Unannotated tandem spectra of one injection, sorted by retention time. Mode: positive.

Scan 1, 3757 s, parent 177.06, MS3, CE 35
144.978   1.00

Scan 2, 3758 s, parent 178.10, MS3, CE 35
145.997   1.00, 145.091   0.15

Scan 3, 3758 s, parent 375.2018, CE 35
262.181   1.00, 357.284   0.07, 113.981   0.04
220.870   0.04, 339.271   0.04

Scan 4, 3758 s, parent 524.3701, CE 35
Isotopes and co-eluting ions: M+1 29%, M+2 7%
506.480   1.00, 507.501   0.54, 184.072   0.17

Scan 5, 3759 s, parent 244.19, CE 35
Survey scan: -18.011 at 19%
226.125   1.00

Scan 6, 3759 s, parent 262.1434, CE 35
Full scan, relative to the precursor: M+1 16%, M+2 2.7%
177.996   1.00, 177.003   0.82, 145.968   0.03
245.201   0.03

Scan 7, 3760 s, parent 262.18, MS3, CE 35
177.047   1.00, 145.128   0.03

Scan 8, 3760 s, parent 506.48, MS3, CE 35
447.421   1.00, 448.380   0.40, 311.325   0.07

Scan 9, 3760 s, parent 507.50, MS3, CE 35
448.200   1.00, 312.621   0.15, 311.353   0.11
267.300   0.09, 166.123   0.07, 448.823   0.04
135.556   0.04

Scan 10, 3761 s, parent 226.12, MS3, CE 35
208.151   1.00

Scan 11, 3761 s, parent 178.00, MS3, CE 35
145.985   1.00, 144.957   0.11

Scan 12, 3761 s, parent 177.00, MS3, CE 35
144.984   1.00

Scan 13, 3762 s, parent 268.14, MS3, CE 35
212.122   1.00, 252.130   0.05

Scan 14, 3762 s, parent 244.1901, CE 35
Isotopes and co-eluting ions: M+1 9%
226.104   1.00

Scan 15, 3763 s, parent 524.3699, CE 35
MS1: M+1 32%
506.439   1.00, 507.511   0.46, 184.118   0.18

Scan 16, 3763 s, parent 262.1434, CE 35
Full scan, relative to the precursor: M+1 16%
177.999   1.00, 176.993   0.64

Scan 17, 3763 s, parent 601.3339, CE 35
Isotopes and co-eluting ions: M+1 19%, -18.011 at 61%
583.409   1.00, 358.327   0.04, 343.331   0.03

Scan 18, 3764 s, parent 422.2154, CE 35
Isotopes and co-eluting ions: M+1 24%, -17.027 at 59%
405.169   1.00

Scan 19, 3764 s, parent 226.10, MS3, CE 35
208.049   1.00

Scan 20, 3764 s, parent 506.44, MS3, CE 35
447.314   1.00, 448.349   0.33, 311.383   0.07
323.615   0.05, 163.180   0.04

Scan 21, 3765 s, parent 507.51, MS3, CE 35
448.406   1.00, 447.338   0.08, 475.424   0.04
348.142   0.03, 312.295   0.03

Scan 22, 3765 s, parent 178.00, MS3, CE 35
146.001   1.00, 144.908   0.16

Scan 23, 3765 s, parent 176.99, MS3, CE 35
144.961   1.00

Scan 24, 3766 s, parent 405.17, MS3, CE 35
355.205   1.00, 387.233   0.99, 193.059   0.37
177.270   0.12, 167.013   0.11, 131.101   0.08
369.310   0.07, 179.073   0.05, 373.211   0.05
180.983   0.04, 323.237   0.04, 295.389   0.04

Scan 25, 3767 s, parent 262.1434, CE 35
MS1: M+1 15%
176.991   1.00, 144.988   0.04

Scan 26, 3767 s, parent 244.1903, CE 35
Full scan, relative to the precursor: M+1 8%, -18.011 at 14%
226.125   1.00

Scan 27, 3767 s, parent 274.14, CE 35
203.015   1.00, 137.050   0.04, 257.108   0.04
205.121   0.04, 138.086   0.04

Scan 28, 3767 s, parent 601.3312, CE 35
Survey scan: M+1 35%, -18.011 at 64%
583.317   1.00, 565.362   0.08, 433.500   0.04
592.371   0.04, 532.922   0.03

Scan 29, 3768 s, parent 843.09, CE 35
735.054   1.00, 797.106   0.80, 811.774   0.69
655.485   0.67, 804.722   0.54, 426.404   0.49
824.362   0.48, 786.357   0.42, 788.813   0.42
825.339   0.38, 789.901   0.30, 345.268   0.30
565.471   0.26, 691.297   0.22, 781.575   0.17
437.179   0.17, 429.674   0.11

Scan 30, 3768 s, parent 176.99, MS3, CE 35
145.021   1.00

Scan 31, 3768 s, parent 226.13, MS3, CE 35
208.144   1.00, 180.145   0.03

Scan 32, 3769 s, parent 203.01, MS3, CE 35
175.096   1.00, 171.051   0.80, 188.103   0.32
143.021   0.30, 160.010   0.28, 161.171   0.23
146.967   0.23, 115.014   0.10, 157.211   0.03
172.161   0.03, 132.997   0.03

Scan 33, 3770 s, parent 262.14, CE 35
177.036   1.00

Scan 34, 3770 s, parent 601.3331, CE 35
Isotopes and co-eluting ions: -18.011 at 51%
583.418   1.00, 582.485   0.28, 471.764   0.07
483.298   0.07, 487.010   0.05, 514.295   0.05
311.111   0.05, 586.661   0.04, 524.993   0.04
346.141   0.04, 195.244   0.03, 326.779   0.03
340.901   0.03, 265.140   0.03

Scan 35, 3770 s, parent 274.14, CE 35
203.039   1.00, 205.052   0.04

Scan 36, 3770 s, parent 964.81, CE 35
617.907   1.00, 782.160   0.86, 860.603   0.72
745.055   0.63, 686.832   0.52, 902.249   0.51
945.845   0.43, 882.014   0.41, 652.579   0.31
895.058   0.29, 677.286   0.21, 851.419   0.16
556.220   0.14, 927.987   0.11

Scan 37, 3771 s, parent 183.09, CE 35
164.900   1.00, 146.848   0.53, 128.934   0.13
155.114   0.06

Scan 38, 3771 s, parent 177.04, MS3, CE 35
145.008   1.00

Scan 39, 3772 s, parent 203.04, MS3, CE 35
175.036   1.00, 170.992   0.74, 161.087   0.51
146.881   0.38, 143.026   0.33, 160.116   0.30
188.099   0.20, 140.501   0.08, 115.003   0.04
91.110   0.03

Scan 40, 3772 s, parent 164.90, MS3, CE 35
146.915   1.00, 129.091   0.12, 137.071   0.06
86.892   0.03

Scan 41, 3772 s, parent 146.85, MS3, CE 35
68.891   1.00, 119.164   0.18

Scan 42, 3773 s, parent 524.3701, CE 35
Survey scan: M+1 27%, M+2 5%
506.436   1.00, 184.018   0.14

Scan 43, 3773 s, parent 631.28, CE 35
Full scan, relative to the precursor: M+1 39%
599.331   1.00, 613.473   0.30, 450.355   0.29
595.335   0.17, 581.380   0.07, 587.310   0.05
569.426   0.05, 614.219   0.05, 304.227   0.05
418.160   0.05, 588.388   0.05, 464.368   0.04
603.571   0.04, 600.497   0.03, 585.418   0.03

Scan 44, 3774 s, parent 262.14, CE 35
176.956   1.00, 144.909   0.03

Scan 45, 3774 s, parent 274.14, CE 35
203.016   1.00, 257.004   0.09, 136.931   0.08
121.026   0.03

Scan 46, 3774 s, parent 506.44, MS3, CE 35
447.309   1.00

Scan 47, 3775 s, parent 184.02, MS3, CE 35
86.005   1.00, 124.826   0.53, 166.090   0.05
55.952   0.05

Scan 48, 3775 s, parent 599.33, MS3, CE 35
418.217   1.00, 569.333   0.99, 581.404   0.76
568.357   0.75, 345.260   0.65, 304.344   0.48
555.862   0.33, 388.064   0.31, 571.587   0.27
584.358   0.24, 267.388   0.21, 539.273   0.17
516.274   0.15, 540.495   0.14, 431.711   0.12
434.496   0.11, 554.677   0.11, 582.393   0.09

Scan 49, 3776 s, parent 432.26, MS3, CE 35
414.400   1.00, 388.616   0.04, 404.316   0.03

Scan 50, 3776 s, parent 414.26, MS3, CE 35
339.347   1.00, 396.653   0.30, 292.228   0.27
321.378   0.22, 257.295   0.13, 280.173   0.09
264.217   0.08, 158.126   0.08, 266.242   0.07
148.596   0.07, 334.590   0.06, 188.975   0.06
229.410   0.06, 175.156   0.05, 386.267   0.04
296.935   0.04

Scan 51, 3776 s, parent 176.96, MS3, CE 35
144.926   1.00

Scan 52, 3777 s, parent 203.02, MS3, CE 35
175.093   1.00, 160.144   0.59, 171.146   0.45
142.946   0.42, 188.092   0.28, 147.024   0.18
117.230   0.17, 161.118   0.13, 188.793   0.05
114.877   0.03

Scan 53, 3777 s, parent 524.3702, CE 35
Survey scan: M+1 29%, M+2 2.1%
506.409   1.00, 184.032   0.16

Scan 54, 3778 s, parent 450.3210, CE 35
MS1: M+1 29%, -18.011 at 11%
432.193   1.00, 414.350   0.53, 415.280   0.04

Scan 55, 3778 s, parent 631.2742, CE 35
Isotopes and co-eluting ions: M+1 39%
599.375   1.00, 613.295   0.21, 450.236   0.17
569.476   0.13, 418.279   0.09, 581.327   0.07
595.331   0.05, 587.477   0.05, 568.477   0.05
558.847   0.05, 388.318   0.04, 603.425   0.04
464.349   0.03, 451.366   0.03

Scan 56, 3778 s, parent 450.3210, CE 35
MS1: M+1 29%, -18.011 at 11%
433.233   1.00, 415.407   0.69, 434.255   0.32
432.365   0.15, 414.318   0.09, 301.255   0.09
366.208   0.07, 327.246   0.07, 402.239   0.04
423.142   0.04, 442.901   0.04, 419.236   0.04
413.363   0.04, 408.078   0.04, 377.657   0.03

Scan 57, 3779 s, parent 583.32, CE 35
565.241   1.00, 341.366   0.39, 343.194   0.14
568.413   0.13, 547.293   0.06, 499.075   0.05
448.959   0.05, 555.405   0.05, 511.604   0.05
495.394   0.05, 556.366   0.04, 340.261   0.04
430.756   0.04, 468.508   0.04, 420.894   0.03

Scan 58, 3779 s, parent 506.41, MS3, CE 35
447.428   1.00, 311.258   0.04

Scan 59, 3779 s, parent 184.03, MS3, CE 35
124.855   1.00, 166.017   0.99, 86.027   0.57
59.827   0.48, 71.044   0.37

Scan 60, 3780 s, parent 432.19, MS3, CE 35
414.359   1.00, 339.382   0.08, 423.454   0.03
404.255   0.03

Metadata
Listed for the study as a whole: food metagenome, blank sample
Acquired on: LTQ-FT (Thermo Fisher Scientific)
Run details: organism: food metagenome; food: Pork sausage Vienna
Data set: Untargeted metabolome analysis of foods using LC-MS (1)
